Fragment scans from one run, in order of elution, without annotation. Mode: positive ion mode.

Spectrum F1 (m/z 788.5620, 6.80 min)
- MAJOR, 50-100%: 108.0824,117.0880,137.1044,175.1336,233.1780
- MODERATE, 10-50%: 99.0756,101.0912,115.0715,157.1196,166.1263,173.1146,176.1347,186.1219,195.1474,204.1520,215.1472,234.1759,235.1537,244.1654,254.1846,259.8499,279.1920,282.2107,283.2672,291.2195,293.1985,318.2272,447.2910,487.3179,505.3422,513.3607,543.3853,563.3730,571.4005,679.4610,784.5248

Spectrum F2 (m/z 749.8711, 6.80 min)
- MAJOR, 50-100%: 117.0885,166.1257,175.1321,233.1737
- MODERATE, 10-50%: 99.0740,108.0823,115.0722,137.1054,157.1215,173.1169,176.1402,177.1215,186.1235,195.1488,204.1493,215.1457,224.1707,227.1972,232.8474,244.1688,253.1863,254.1803,273.1923,283.2638,291.2199,292.8830,317.8963,329.1943,376.2727,447.2966,505.3331,564.3772,621.4172,679.4521,731.5133,737.4977

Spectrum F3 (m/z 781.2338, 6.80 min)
- MAJOR, 50-100%: 117.0885,175.1315,233.1759
- MODERATE, 10-50%: 87.0407,99.0762,101.0933,108.0845,115.0737,118.0917,137.1030,157.1195,159.1398,166.1288,204.1509,227.1995,291.2165,407.2952
- MINOR, 0-10%: 89.0546,173.1171,176.1371,191.1305,199.1184,233.2242,234.1748,262.1956,292.2348,408.2949,425.2758,445.3296,483.3517,525.8533,588.3344,599.4091,777.5247,778.0493,779.5974

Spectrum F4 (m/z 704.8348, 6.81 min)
- MAJOR, 50-100%: 365.1367
- MODERATE, 10-50%: 87.0409,99.0766,108.0826,117.0898,137.1066,157.1184,166.1238,175.1313,193.7744,233.1723,261.1308,262.1979,291.2176,366.1432,701.4970,702.5038
- MINOR, 0-10%: 118.0909,155.0765,157.1370,175.0868,203.0928,203.1675,204.1536,271.1621,292.2189,319.1786,320.2348,328.1782,357.6991,386.2166,438.2866,467.3223,505.3356,563.3727,622.4225

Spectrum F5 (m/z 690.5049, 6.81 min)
- MAJOR, 50-100%: 108.0821,117.0875,137.1049,166.1259,175.1309,195.1489,215.1473,233.1739
- MODERATE, 10-50%: 81.0270,87.0397,99.0757,101.0928,115.0715,157.1207,176.1364,185.1160,186.1233,195.8058,196.1330,224.1693,244.1658,253.8467,264.1835,273.1913,291.2211,331.2064,349.2586,389.2528,390.2580,398.2762,447.2936,505.3374,563.3771,621.4241,679.4624,687.5004

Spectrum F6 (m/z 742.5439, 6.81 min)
- MAJOR, 50-100%: 117.0876,175.1330,233.1737
- MODERATE, 10-50%: 87.0405,99.0765,101.0940,108.0812,115.0698,133.0854,137.1028,157.1216,158.1217,159.1353,166.1273,176.1325,195.1502,204.1502,234.1748,262.2053,283.2664,291.2180,367.2692,541.4046,739.6112
- MINOR, 0-10%: 176.1136,215.1620,217.1776,231.1487,321.2383,465.3461,483.3424,483.3726,661.4914,738.6095,739.4630,739.5389

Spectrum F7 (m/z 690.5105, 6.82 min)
- MAJOR, 50-100%: 108.0830,117.0880,137.1042,166.1261,175.1321,215.1479
- MODERATE, 10-50%: 81.0267,87.0410,99.0776,101.0931,115.0719,157.1179,176.1321,186.1224,195.1491,195.8027,204.1537,206.1407,224.1710,233.1765,234.1804,234.8342,244.1657,253.8468,273.1902,291.2180,302.2074,389.2497,398.2784,447.2911,505.3359,506.3331,563.3779,621.4177,679.4597,687.4795

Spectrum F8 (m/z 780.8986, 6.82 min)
- MAJOR, 50-100%: 117.0889,175.1314
- MODERATE, 10-50%: 87.0418,99.0789,101.0941,108.0824,115.0717,118.0925,137.1019,157.1187,166.1264,195.1426,227.1993,233.1747,291.2169,425.3035,483.3522
- MINOR, 0-10%: 133.0820,135.1028,176.1368,204.1550,224.1674,231.1546,234.1759,251.1879,253.1905,305.8688,349.2036,349.2533,350.2610,484.3492,599.4176,657.4661,715.5265,777.5466,778.5008

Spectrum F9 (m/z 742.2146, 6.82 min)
- MAJOR, 50-100%: 117.0875,175.1320
- MODERATE, 10-50%: 87.0403,99.0778,101.0930,108.0821,115.0724,137.1039,157.1227,166.1281,233.1751,291.2156,661.4845,739.6108
- MINOR, 0-10%: 83.0805,103.0690,118.0926,135.0968,158.1238,161.1211,195.1454,215.1644,234.1735,239.1498,262.1895,283.2611,349.2673,350.2577,367.2805,407.3027,425.3090,434.3004,447.1963,599.4461,657.4581,662.4761

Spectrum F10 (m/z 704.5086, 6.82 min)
- MAJOR, 50-100%: 365.1366
- MODERATE, 10-50%: 99.0751,115.0703,117.0891,137.1053,157.1217,166.1278,175.0902,175.1340,203.0891,213.1212,232.1151,233.1709,261.1377,283.2643,291.2175,305.8825,319.1812,366.1449,386.7233,415.2505,438.2855,701.4834,701.5488
- MINOR, 0-10%: 101.0934,108.0792,174.0685,195.1509,247.8291,291.1613,349.2514,409.2628,425.3239,444.2720,655.3671,702.5493

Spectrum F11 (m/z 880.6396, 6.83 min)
- MAJOR, 50-100%: 115.0712,117.0882,175.1327,233.1750,262.1952
- MODERATE, 10-50%: 87.0411,99.0768,101.0917,108.0818,137.1054,157.1204,159.1346,166.1279,176.1352,200.1185,204.1557,215.1637,217.1062,224.1691,291.2135,291.7220,347.2393,349.2621,407.3030,541.3861,599.4385,878.5948,878.7449
- MINOR, 0-10%: 100.0801,273.2109,300.2248,309.2791,320.2345,320.7477,425.2978,483.3604

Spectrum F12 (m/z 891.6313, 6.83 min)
- MAJOR, 50-100%: 117.0871,175.1316,186.1239,273.1865,355.0697,888.0893
- MODERATE, 10-50%: 99.0767,115.0731,157.1019,157.1197,159.1330,185.1118,214.1365,215.1436,223.0615,233.1761,244.1653,299.0636,302.2119,302.7119,331.2274,356.0721,357.0695,360.2483,371.1005,389.2562,429.0892,447.2977,505.3566,561.3620,677.4443,679.4523,795.5509,887.5826,888.6033,889.6478

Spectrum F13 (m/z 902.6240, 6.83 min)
- MAJOR, 50-100%: 902.6222
- MODERATE, 10-50%: 101.0943,900.1415,900.6474
- MINOR, 0-10%: 108.0806,117.0888,157.1235,159.1405,169.1207,185.1176,202.1187,215.1409,264.1802,273.1828,291.2108,292.2147,293.2005,360.2743,369.2414,371.1066,384.2612,400.8085,423.1898,425.2735,445.2844,485.3113,507.2402,523.8735,583.8948,621.4254,679.4529,891.1053,899.1353,899.5860,899.9522,900.6017

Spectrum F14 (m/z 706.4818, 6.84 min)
- MAJOR, 50-100%: 365.1348,706.4811
- MODERATE, 10-50%: 108.0818,115.0712,117.0877,166.1295,175.1315,204.1519,233.1756,291.2179,366.1346,621.4168
- MINOR, 0-10%: 99.0772,101.0906,137.1066,157.1221,174.0700,186.1222,195.1450,227.2048,231.1605,262.2001,283.2616,284.2653,349.2627,357.2741,358.1992,380.2501,383.2622,409.2668,447.2948,467.3042,467.8060,505.3441,597.3054,679.4635

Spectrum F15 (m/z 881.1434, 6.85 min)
- MAJOR, 50-100%: 117.0872,175.1309,233.1741
- MODERATE, 10-50%: 87.0392,99.0766,101.0910,108.0844,115.0711,118.0918,137.1055,157.1200,159.1333,166.1266,195.1522,204.1531,262.1948,291.2190,291.7211,309.2240,320.2363,349.2652,367.2659,425.2972,879.5918
- MINOR, 0-10%: 215.1615,224.1689,234.1772,253.1897,300.2270,309.2782,378.2819,599.4400,773.5505,831.6069,877.6196,878.6139

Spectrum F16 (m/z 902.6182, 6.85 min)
- MAJOR, 50-100%: 902.6231
- MODERATE, 10-50%: 900.6439
- MINOR, 0-10%: 101.0920,108.0802,115.0744,117.0891,162.1060,175.1281,215.1482,273.1884,300.2610,302.7020,331.2149,349.2658,353.2570,360.2469,389.2581,395.9462,434.7505,445.2822,447.2942,563.3696,632.9230,679.4561,708.4937,736.4753,737.5119,738.5047,793.5308,796.5469,853.5922,891.6370,894.6298,899.5839,899.9606,900.1415

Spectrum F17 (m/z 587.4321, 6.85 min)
- MAJOR, 50-100%: 108.0832,117.0882,175.1315
- MODERATE, 10-50%: 87.0392,99.0710,101.0952,115.0719,137.1044,166.1230,175.0680,232.1160,233.1771,291.2165,292.2176,349.2660,483.3516,558.0106
- MINOR, 0-10%: 155.0758,157.1182,173.1180,177.0618,177.1360,190.1523,194.1038,194.7693,195.1456,204.1563,215.1515,231.1585,325.1702,333.2418,347.1562,383.3336,415.2574,425.3192,520.3513

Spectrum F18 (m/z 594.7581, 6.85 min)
- MAJOR, 50-100%: 108.0830
- MODERATE, 10-50%: 81.0276,99.0738,102.0650,115.0725,117.0877,137.1019,156.0995,157.1032,166.1241,174.1181,175.1273,185.1156,186.1242,190.1277,195.1120,195.1468,195.8038,213.0017,224.1700,233.1827,234.1849,235.1552,264.1808,266.9749,273.1872,290.1729,291.2167,307.2622,327.3337,387.2328,389.2486,447.2894,505.3243,591.4011,592.4030

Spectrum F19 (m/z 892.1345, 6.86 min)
- MAJOR, 50-100%: 117.0878,175.1327,186.1225,215.1454,233.1733,244.1677,302.2081,888.0988
- MODERATE, 10-50%: 99.0758,101.0934,115.0730,156.0935,157.1192,159.1380,185.1141,243.1599,273.1868,291.2241,331.2318,355.0661,360.2511,387.2367,389.2561,445.2790,447.2960,505.3391,563.3704,621.4196,622.4241,679.4692,735.4809,737.4988,795.5396,853.5793,888.6049,889.1106

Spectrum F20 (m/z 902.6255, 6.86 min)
- MAJOR, 50-100%: 902.6215
- MODERATE, 10-50%: 900.1394,900.6379
- MINOR, 0-10%: 108.0815,117.0891,157.1040,175.1357,185.1167,186.1229,215.1692,233.1736,235.1593,244.1633,331.2138,360.2413,389.2578,396.3773,447.2913,481.5228,505.3318,505.8552,563.3734,619.4077,621.4164,679.4556,737.5190,764.4521,795.5353,796.5298,847.7122,853.6157,891.6420,899.1460,899.6317,899.9777,900.3252

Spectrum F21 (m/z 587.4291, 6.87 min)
- MAJOR, 50-100%: 117.0888,175.1322
- MODERATE, 10-50%: 87.0381,99.0770,108.0844,115.0727,118.0899,137.1055,166.1245,195.1491,204.1513,233.1715,309.2293,541.3964,558.0150
- MINOR, 0-10%: 101.0530,113.0545,157.1198,194.7655,203.1060,215.1567,224.1655,231.1577,287.9529,291.2174,311.2946,312.3125,365.1334,367.2753,380.7567,395.3663,409.2422,425.3120,476.0035,483.3497,571.3961

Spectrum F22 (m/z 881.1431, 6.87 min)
- MAJOR, 50-100%: 117.0888,175.1314,233.1747,291.2154
- MODERATE, 10-50%: 87.0398,99.0766,101.0917,108.0828,115.0717,137.1035,157.1196,159.1347,166.1265,195.1484,204.1536,215.1626,231.1599,234.1758,253.1912,262.1964,309.2267,320.2394,349.2574,367.2700,407.3016,483.3539,541.3940
- MINOR, 0-10%: 224.1721,271.2045,320.7391,329.2437,350.2595,378.2769,425.3109,657.4767,715.5150

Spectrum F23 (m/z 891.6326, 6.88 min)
- MAJOR, 50-100%: 117.0885,157.1199,175.1322,186.1231,215.1463,244.1647,273.1856,563.3802,679.4590,887.6009,888.0919,888.5935
- MODERATE, 10-50%: 81.0278,99.0751,101.0917,115.0727,159.1365,185.1148,206.1369,233.1758,291.2177,302.2072,313.2005,331.2263,360.2489,389.2510,445.2769,447.2910,503.3251,505.3335,506.3437,561.3542,621.4197,737.4980,795.5427,853.5920

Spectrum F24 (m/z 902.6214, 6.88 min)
- MAJOR, 50-100%: 902.6231
- MODERATE, 10-50%: 900.6418
- MINOR, 0-10%: 99.0775,101.0927,117.0872,157.1213,175.1310,186.1211,193.1430,215.1595,233.1768,272.1829,273.1880,291.2221,302.7038,447.2869,447.3063,476.3274,505.3458,563.3792,563.4178,621.4091,621.4482,679.4668,680.4723,737.5056,776.0237,795.5283,796.5479,892.1479,899.1265,899.5696,899.6281,900.1460,900.5789,900.9186

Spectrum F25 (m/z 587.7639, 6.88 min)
- MAJOR, 50-100%: 108.0819,117.0880,175.1329
- MODERATE, 10-50%: 99.0771,101.0921,115.0750,137.1063,157.1208,166.1259,233.1730,262.1949,291.2168,367.2695,558.0085,586.0458
- MINOR, 0-10%: 79.0600,87.0404,135.0992,138.1066,173.1171,196.1529,204.1504,233.1114,233.1411,234.1622,262.7086,309.2231,331.0309,349.2626,407.3045,425.3170,465.3379,466.3639,483.3558,539.2834,550.4888

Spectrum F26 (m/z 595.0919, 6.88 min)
- MAJOR, 50-100%: 108.0824,117.0872,137.1046,175.1325
- MODERATE, 10-50%: 81.0274,87.0412,99.0749,101.0913,115.0720,157.1206,166.1260,185.1139,186.1218,195.1506,195.8006,197.1075,215.1488,231.1593,233.1745,243.1606,244.1630,291.2195,387.2292,389.2531,445.2725,447.2894,505.3256,593.5135
- MINOR, 0-10%: 118.1150,196.1416,211.1757,224.1701,293.2107,349.2575,367.2764,492.8514

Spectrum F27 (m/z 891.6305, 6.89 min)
- MAJOR, 50-100%: 117.0876,157.1206,175.1320,215.1451,233.1740,244.1646,273.1871,302.2072,888.1049,888.6033
- MODERATE, 10-50%: 81.0275,99.0775,101.0928,115.0728,157.1010,185.1156,186.1250,302.7086,331.2267,331.7280,360.2488,389.2581,447.2984,447.8127,505.3397,563.3810,564.3829,619.4062,621.4193,679.4582,737.5007,738.5048,795.5476,853.5822,887.5953,889.1090

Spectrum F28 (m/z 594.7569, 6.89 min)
- MAJOR, 50-100%: 108.0818,117.0882,137.1045,175.1322,233.1748
- MODERATE, 10-50%: 81.0241,87.0395,99.0780,101.0912,156.0926,157.1199,166.1287,177.1352,186.1207,195.1467,195.8088,196.1407,215.1458,224.1679,234.8278,244.1598,253.8476,273.1880,302.2097,307.2626,331.1913,347.2657,389.2495,447.2915,448.3002,505.3398,506.3411,563.3731,591.4626,591.4908,592.5073

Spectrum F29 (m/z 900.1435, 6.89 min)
- MAJOR, 50-100%: 175.1314,679.4602,900.1463
- MODERATE, 10-50%: 87.0367,99.0764,117.0905,157.1000,157.1196,186.1245,206.1376,214.1367,215.1452,233.1785,331.2291,331.7216,337.7484,371.2406,389.2513,418.2893,447.2934,505.3322,563.3777,603.4000,621.4184,622.4197,623.4272,677.4453,680.4612,709.0067,737.4984,795.5704,853.5826,892.1384,897.6822,898.1615

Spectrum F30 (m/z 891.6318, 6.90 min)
- MAJOR, 50-100%: 117.0876,175.1319,186.1232,215.1448,244.1663,273.1887,302.2093,331.2269
- MODERATE, 10-50%: 99.0759,101.0924,115.0715,157.1198,159.1361,206.1394,233.1742,235.1619,264.1835,291.2144,302.7108,360.2528,389.2599,447.2954,476.3344,505.3367,561.3642,563.3780,621.4199,679.4604,680.4678,737.5057,738.5045,795.5425,853.5849,887.6021,888.0991,888.5980

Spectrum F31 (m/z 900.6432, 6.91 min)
- MAJOR, 50-100%: 900.6454
- MODERATE, 10-50%: 87.0421,99.0770,101.0943,117.0880,157.1069,157.1168,159.1394,175.1295,186.1225,206.1418,215.1517,233.1690,235.1598,244.1642,255.1593,273.1869,389.2692,389.7690,447.2978,505.3324,563.3760,619.4005,621.4146,622.4209,677.4470,679.4601,680.4639,737.5033,738.5270,793.5324,795.5364,796.5514,853.5869,897.6640,899.1389

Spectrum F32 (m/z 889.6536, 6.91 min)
- MAJOR, 50-100%: 101.0922,117.0883,157.1207,175.1310,186.1236,215.1446,244.1657,273.1862,302.2055,505.3360,563.3784,621.4210,737.5012,795.5435,887.5962,888.0978
- MODERATE, 10-50%: 99.0767,115.0723,157.1020,159.1365,206.1401,233.1749,243.1579,291.2128,331.2303,331.7312,360.2524,389.2516,447.2949,545.3694,619.4044,677.4460,679.4651,680.4620,735.4988,853.5906

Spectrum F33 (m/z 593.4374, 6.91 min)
- MAJOR, 50-100%: 108.0813,117.0854,137.1040,175.1328,195.1474,233.1739
- MODERATE, 10-50%: 81.0270,87.0409,99.0772,115.0695,157.1026,157.1180,166.1274,186.1223,195.8079,215.1506,224.1658,234.1755,244.1645,253.8445,273.1930,279.1976,291.2184,296.8997,331.2082,349.2609,389.2511,447.2906,503.3184,505.3370,563.3813,590.7387,591.3996
- MINOR, 0-10%: 176.7932,310.3152,398.2800

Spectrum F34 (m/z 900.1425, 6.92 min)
- MAJOR, 50-100%: 900.1414
- MODERATE, 10-50%: 117.0865,175.1320,215.1450,233.1756,244.1632,389.2511,447.2917,506.3337,563.3807,621.4195,679.4579,737.5168,795.5452,796.5468,853.5857,892.6262
- MINOR, 0-10%: 81.0282,99.0768,157.1021,157.1235,186.1250,273.1842,302.2077,369.7668,425.3131,456.8221,505.3458,534.3602,680.4692,794.5319,797.5578,896.4681,897.6761,898.1725

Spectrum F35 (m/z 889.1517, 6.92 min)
- MAJOR, 50-100%: 99.0760,117.0876,175.1312,186.1230,215.1445,244.1661,273.1874,302.2071,331.2276,447.2919,505.3336,621.4177,795.5414
- MODERATE, 10-50%: 87.0388,101.0923,115.0723,157.1001,157.1210,159.1369,206.1382,233.1747,235.1600,291.2174,293.2000,331.7251,360.2518,371.2331,389.2716,563.3782,622.4171,679.4620,680.4687,737.4987,796.5452,853.5842,887.5990

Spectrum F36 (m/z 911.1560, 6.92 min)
- MAJOR, 50-100%: 175.1336,233.1781,291.2188
- MODERATE, 10-50%: 87.0420,101.0919,115.0707,117.0894,137.1019,141.1600,157.1189,159.1157,159.1359,166.1256,195.1489,204.1531,217.1875,224.1662,232.1610,234.1817,238.1520,261.1322,261.1730,262.1361,262.1925,291.1601,291.7319,320.2480,320.7435,329.2442,344.9162,378.2745,407.3053,483.3597,908.5852,909.0992,909.5966

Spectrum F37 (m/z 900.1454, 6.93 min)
- MAJOR, 50-100%: 900.1462
- MODERATE, 10-50%: 99.0757,117.0894,175.1348,186.1246,215.1455,621.4180,679.4614,737.5117,853.5966,898.1668
- MINOR, 0-10%: 115.0704,157.1008,157.1195,159.1371,206.1385,233.1738,273.1877,302.2036,331.2161,360.2485,389.2470,447.2892,505.3379,506.3337,534.3903,563.3829,795.5422,796.5499,891.6208,892.1522,896.6057,897.6645

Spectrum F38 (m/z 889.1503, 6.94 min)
- MAJOR, 50-100%: 117.0872,175.1309,186.1234,215.1454,233.1738,244.1647,273.1865,302.2080,360.2499,447.2950,505.3384,563.3792,621.4197,679.4598,737.4997,795.5404,853.5854
- MODERATE, 10-50%: 87.0391,99.0771,101.0923,115.0724,157.1045,206.1390,235.1588,270.7085,291.2210,302.7083,331.2255,389.2538,418.2917,506.3433,677.4462,680.4600,738.5074,796.5503,887.6040

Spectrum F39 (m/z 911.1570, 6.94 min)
- MAJOR, 50-100%: 115.0721,117.0891,175.1309,204.1527,233.1729,909.6083
- MODERATE, 10-50%: 99.0769,101.0904,108.0857,137.1068,157.1212,166.1292,195.1484,215.1634,233.1074,251.1863,262.1944,291.2171,291.7218,300.2288,309.2225,319.1753,320.7323,349.2569,358.2528,367.2713,378.2712,416.3108,436.3156,445.3308,483.3538,494.3551,599.4573,773.5436,908.5977,909.1017

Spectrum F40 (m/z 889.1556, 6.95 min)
- MAJOR, 50-100%: 117.0885,175.1315,186.1232,215.1467,233.1740,244.1649,273.1868,302.2084,331.2290,447.2943
- MODERATE, 10-50%: 87.0413,99.0761,101.0916,115.0724,157.1212,159.1358,177.1177,206.1387,235.1602,264.1823,302.7085,313.2009,331.7311,360.2501,389.2586,418.2908,505.3349,563.3793,621.4189,622.4258,679.4609,680.4600,737.4991,795.5403,853.5858,887.5990

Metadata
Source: Homo sapiens
Acquired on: maXis
Sample: material: skin; clinical group: healthy
Title: DrugMetabolism
Tags: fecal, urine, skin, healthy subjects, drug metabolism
